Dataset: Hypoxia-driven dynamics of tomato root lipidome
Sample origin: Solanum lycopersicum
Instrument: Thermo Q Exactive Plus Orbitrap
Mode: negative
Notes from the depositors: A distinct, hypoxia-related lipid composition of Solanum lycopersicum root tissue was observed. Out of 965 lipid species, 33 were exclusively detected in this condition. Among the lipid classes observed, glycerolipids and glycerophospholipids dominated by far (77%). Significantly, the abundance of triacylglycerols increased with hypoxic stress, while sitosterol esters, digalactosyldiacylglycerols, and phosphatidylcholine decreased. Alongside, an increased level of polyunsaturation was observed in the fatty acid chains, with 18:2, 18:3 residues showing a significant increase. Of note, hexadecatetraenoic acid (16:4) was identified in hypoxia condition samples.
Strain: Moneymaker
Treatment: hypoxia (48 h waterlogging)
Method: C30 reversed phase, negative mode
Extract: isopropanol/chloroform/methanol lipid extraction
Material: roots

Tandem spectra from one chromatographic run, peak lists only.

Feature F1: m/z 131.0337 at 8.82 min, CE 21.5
large, above 50% of base peak: 87.044, 99.924, 113.925
medium, 15-50%: 131.034
small, below 15%: 87.048, 120.071

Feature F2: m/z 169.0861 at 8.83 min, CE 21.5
large, above 50% of base peak: 125.096
medium, 15-50%: 169.086
small, below 15%: 71.049, 125.060

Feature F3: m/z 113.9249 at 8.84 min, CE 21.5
large, above 50% of base peak: 68.994, 69.998, 113.925
small, below 15%: 97.930

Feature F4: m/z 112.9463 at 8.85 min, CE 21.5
large, above 50% of base peak: 68.994

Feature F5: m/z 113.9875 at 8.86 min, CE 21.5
large, above 50% of base peak: 68.994, 69.998
medium, 15-50%: 97.930, 113.988

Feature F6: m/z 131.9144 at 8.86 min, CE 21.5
large, above 50% of base peak: 115.919
small, below 15%: 99.924, 100.932

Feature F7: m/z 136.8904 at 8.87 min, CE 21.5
large, above 50% of base peak: 136.891
medium, 15-50%: 93.033
small, below 15%: 93.044, 125.169

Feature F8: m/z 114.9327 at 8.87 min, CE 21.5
large, above 50% of base peak: 99.924, 114.933
medium, 15-50%: 68.994
small, below 15%: 97.930

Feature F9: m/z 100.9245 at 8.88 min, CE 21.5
large, above 50% of base peak: 100.925
small, below 15%: 98.033

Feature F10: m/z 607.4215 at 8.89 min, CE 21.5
large, above 50% of base peak: 71.144
medium, 15-50%: 50.252, 53.419, 66.555, 68.356, 75.500, 144.769, 173.664

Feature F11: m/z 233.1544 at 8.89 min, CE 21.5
large, above 50% of base peak: 233.154
small, below 15%: 68.063, 181.030, 187.115

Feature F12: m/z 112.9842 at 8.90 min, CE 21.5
large, above 50% of base peak: 68.994
small, below 15%: 112.984

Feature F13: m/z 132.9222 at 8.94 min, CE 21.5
large, above 50% of base peak: 115.919
medium, 15-50%: 132.922
small, below 15%: 100.932, 116.920

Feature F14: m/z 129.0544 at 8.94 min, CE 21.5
large, above 50% of base peak: 53.017, 83.100, 85.028, 89.978, 99.924

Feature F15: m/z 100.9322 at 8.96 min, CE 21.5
large, above 50% of base peak: 100.925, 100.932
medium, 15-50%: 99.924
small, below 15%: 100.903

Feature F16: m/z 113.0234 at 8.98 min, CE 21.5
large, above 50% of base peak: 68.994

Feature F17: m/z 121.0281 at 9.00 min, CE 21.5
large, above 50% of base peak: 121.028
small, below 15%: 61.945, 85.940

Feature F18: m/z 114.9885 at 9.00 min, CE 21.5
large, above 50% of base peak: 99.924
medium, 15-50%: 68.994
small, below 15%: 97.930

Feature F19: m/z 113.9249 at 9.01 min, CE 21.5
large, above 50% of base peak: 68.994, 69.998, 113.925
small, below 15%: 97.930

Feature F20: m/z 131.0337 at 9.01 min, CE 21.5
large, above 50% of base peak: 69.936, 99.924, 113.925
medium, 15-50%: 87.044, 131.034
small, below 15%: 50.008, 50.996

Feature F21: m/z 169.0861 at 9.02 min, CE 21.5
large, above 50% of base peak: 70.013, 125.096
medium, 15-50%: 169.087
small, below 15%: 50.804, 51.308, 60.415, 61.407, 63.160, 117.363

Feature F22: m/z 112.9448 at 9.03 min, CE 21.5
large, above 50% of base peak: 68.994

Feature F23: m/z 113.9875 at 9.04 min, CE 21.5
large, above 50% of base peak: 68.994, 69.998
medium, 15-50%: 113.988
small, below 15%: 97.930

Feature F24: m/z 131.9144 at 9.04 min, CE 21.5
large, above 50% of base peak: 115.919
medium, 15-50%: 99.924
small, below 15%: 100.932

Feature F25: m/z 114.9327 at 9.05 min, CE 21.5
large, above 50% of base peak: 99.924, 114.933
medium, 15-50%: 68.994
small, below 15%: 97.930

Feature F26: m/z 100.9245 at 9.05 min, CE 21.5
large, above 50% of base peak: 100.932
medium, 15-50%: 99.924, 100.925
small, below 15%: 100.960, 101.005

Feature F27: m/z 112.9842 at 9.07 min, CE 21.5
large, above 50% of base peak: 68.994
small, below 15%: 112.984

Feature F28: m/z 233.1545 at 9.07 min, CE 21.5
large, above 50% of base peak: 233.154
small, below 15%: 50.033, 57.013, 83.049, 92.047, 97.944, 103.946, 126.837, 156.973, 188.941, 219.191, 219.209

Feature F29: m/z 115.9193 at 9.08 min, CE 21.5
large, above 50% of base peak: 115.919
small, below 15%: 99.924

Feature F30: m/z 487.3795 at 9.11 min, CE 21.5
large, above 50% of base peak: 487.379
small, below 15%: 53.205, 54.152, 54.154, 71.140, 71.144, 80.647, 98.696, 106.349, 123.306, 133.314, 165.461, 203.551, 212.685, 232.572, 432.263

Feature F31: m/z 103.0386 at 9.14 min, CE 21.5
large, above 50% of base peak: 57.033, 100.924
medium, 15-50%: 59.049, 67.895, 103.039

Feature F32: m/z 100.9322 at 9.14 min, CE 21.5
large, above 50% of base peak: 100.925, 100.932
medium, 15-50%: 99.924
small, below 15%: 100.903, 100.965

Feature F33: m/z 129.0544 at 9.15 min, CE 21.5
large, above 50% of base peak: 85.028, 99.924, 129.055

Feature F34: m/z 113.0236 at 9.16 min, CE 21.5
large, above 50% of base peak: 68.994

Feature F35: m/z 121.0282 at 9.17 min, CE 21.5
large, above 50% of base peak: 121.028
small, below 15%: 71.138, 71.142

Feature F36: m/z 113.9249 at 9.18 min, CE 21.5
large, above 50% of base peak: 68.994, 69.998, 113.925
small, below 15%: 97.930

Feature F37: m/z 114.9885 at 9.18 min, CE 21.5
large, above 50% of base peak: 99.924
medium, 15-50%: 68.994
small, below 15%: 97.930

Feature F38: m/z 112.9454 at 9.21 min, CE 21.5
large, above 50% of base peak: 68.994

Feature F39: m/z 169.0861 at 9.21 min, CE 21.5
large, above 50% of base peak: 125.096
medium, 15-50%: 169.086
small, below 15%: 71.049, 93.097

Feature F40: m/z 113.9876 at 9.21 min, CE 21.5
large, above 50% of base peak: 68.994, 69.998
medium, 15-50%: 113.988
small, below 15%: 97.930
